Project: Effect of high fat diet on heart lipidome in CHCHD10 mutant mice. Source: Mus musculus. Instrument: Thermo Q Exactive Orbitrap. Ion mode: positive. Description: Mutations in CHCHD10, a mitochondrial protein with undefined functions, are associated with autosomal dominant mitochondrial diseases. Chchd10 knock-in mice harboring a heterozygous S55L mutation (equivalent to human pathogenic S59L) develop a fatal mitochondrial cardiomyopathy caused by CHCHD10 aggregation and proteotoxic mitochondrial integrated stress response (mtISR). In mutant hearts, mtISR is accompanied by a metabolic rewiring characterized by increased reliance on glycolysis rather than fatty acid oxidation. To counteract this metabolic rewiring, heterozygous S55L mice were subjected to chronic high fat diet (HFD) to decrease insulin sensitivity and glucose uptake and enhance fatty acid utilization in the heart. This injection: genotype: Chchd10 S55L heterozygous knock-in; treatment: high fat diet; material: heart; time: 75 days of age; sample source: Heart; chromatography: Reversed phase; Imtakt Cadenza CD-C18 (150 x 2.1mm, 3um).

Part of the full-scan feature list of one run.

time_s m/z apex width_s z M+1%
1383 441.2995 5.3e6 8 1 36
1384 812.6538 1.1e9 8 1 61
1384 795.6279 5.5e8 8 1 56
1384 882.7318 3.4e7 9 1 67
1384 713.5495 1.3e7 8 1 54
1384 645.4871 1.1e7 8 1 51
1384 854.7035 1.1e7 9 - -
1384 603.4401 1.0e7 8 1 42
1384 868.7161 9.3e6 8 1 72
1384 896.7468 7.6e6 9 - -
1384 577.4249 7.4e6 8 1 40
1384 897.7517 7.3e6 8 1 32
1384 671.5024 6.6e6 8 1 42
1384 591.4405 6.3e6 8 1 39
1384 509.3624 6.0e6 8 1 37
1384 659.5024 5.5e6 8 1 45
1385 855.6827 1.4e7 8 1 69
1385 817.6089 9.3e6 9 1 76
1385 467.3151 8.7e6 8 1 33
1388 828.6842 5.1e6 8 1 58
1392 603.5322 1.3e7 30 1 44
1396 738.6597 1.1e7 11 1 54
1397 764.6753 3.6e7 8 1 55
1398 790.6910 4.0e7 12 1 57
1400 816.7064 5.1e7 12 1 57
1400 890.7792 5.6e6 24 1 58
1401 577.5188 6.6e6 25 1 40
1402 866.7225 7.9e6 21 1 64
1402 840.7064 7.4e6 20 - -
1404 868.7377 6.6e7 13 1 61
1404 842.7221 5.6e7 12 1 61
1404 892.7380 1.4e7 11 1 74
1407 894.7531 1.2e8 11 1 63
1408 944.7688 4.7e7 8 1 69
1408 918.7535 2.1e7 14 1 64
1408 994.7842 6.7e6 14 1 68
1409 968.7690 1.2e7 8 1 69
1413 863.6901 5.5e7 7 1 66
1413 766.6909 3.4e7 8 1 53
1414 880.7163 1.5e8 7 1 68
1414 740.6752 8.5e6 8 1 43
1414 996.7986 7.9e6 12 1 74
1415 818.7220 1.9e8 11 1 56
1415 792.7064 1.2e8 8 1 55
1415 970.7836 2.1e7 16 1 70
1415 902.8156 6.3e6 11 - -
1419 844.7376 3.3e8 10 1 59
1419 928.8303 8.7e6 11 1 74
1419 849.6936 7.1e6 11 1 54
1420 896.7686 7.9e8 11 1 63
1420 870.7531 5.2e8 12 1 62
1420 901.7237 1.8e7 12 1 61
1420 954.8466 1.3e7 12 1 66
1420 914.8152 6.0e6 11 1 79
1421 980.8626 1.7e7 10 1 70
1421 966.8470 1.1e7 11 1 82
1421 875.7084 1.1e7 13 1 59
1421 940.8306 1.0e7 11 1 62
1422 920.7684 1.4e8 11 1 67
1422 946.7839 1.2e8 11 1 67
1424 972.7990 2.1e7 16 1 78
1425 806.7222 1.0e7 11 1 53
1426 832.7377 1.6e7 10 1 62
1426 780.7067 5.0e6 12 1 55
1427 884.7689 3.0e7 8 1 65
1427 858.7532 2.9e7 10 1 60
1428 922.7837 3.4e8 8 1 65
1428 948.7991 1.1e8 22 - -
1428 927.7390 1.1e7 7 1 61
1428 998.8145 1.0e7 10 1 71
1430 1006.8773 6.7e6 10 1 74
1432 794.7221 1.1e8 8 1 56
1432 930.8464 3.0e7 12 1 62
1432 916.8317 2.6e7 11 1 58
1432 768.7066 2.3e7 7 1 44
1432 904.8294 1.4e7 10 1 55
1432 890.8162 1.2e7 11 1 73
1432 878.7272 1.1e7 17 - -
1432 851.7090 1.1e7 10 1 62
1433 846.7532 1.0e9 10 1 59
1433 820.7375 4.1e8 11 1 58
1433 850.7658 7.3e6 10 - -
1433 547.4712 7.3e6 10 1 47
1433 549.4875 6.9e6 10 - -
1434 904.7432 1.6e7 13 - -
1434 573.4871 6.9e6 13 1 54
1436 898.7840 2.2e9 12 1 63
1436 872.7688 2.0e9 12 1 62
1436 601.5186 1.9e7 12 - -
1436 575.5031 1.6e7 11 1 46
1436 855.7417 1.1e7 11 1 67
1436 928.8320 1.0e7 13 1 69
1436 940.8330 8.2e6 14 - -
1436 939.8095 5.1e6 12 - -
1437 982.8777 5.2e7 11 1 60
1437 956.8619 5.0e7 13 1 70
1437 942.8461 4.0e7 12 1 67
1437 968.8625 3.7e7 13 1 77
1437 877.7243 1.7e7 16 - -
1437 954.8452 1.3e7 12 - -
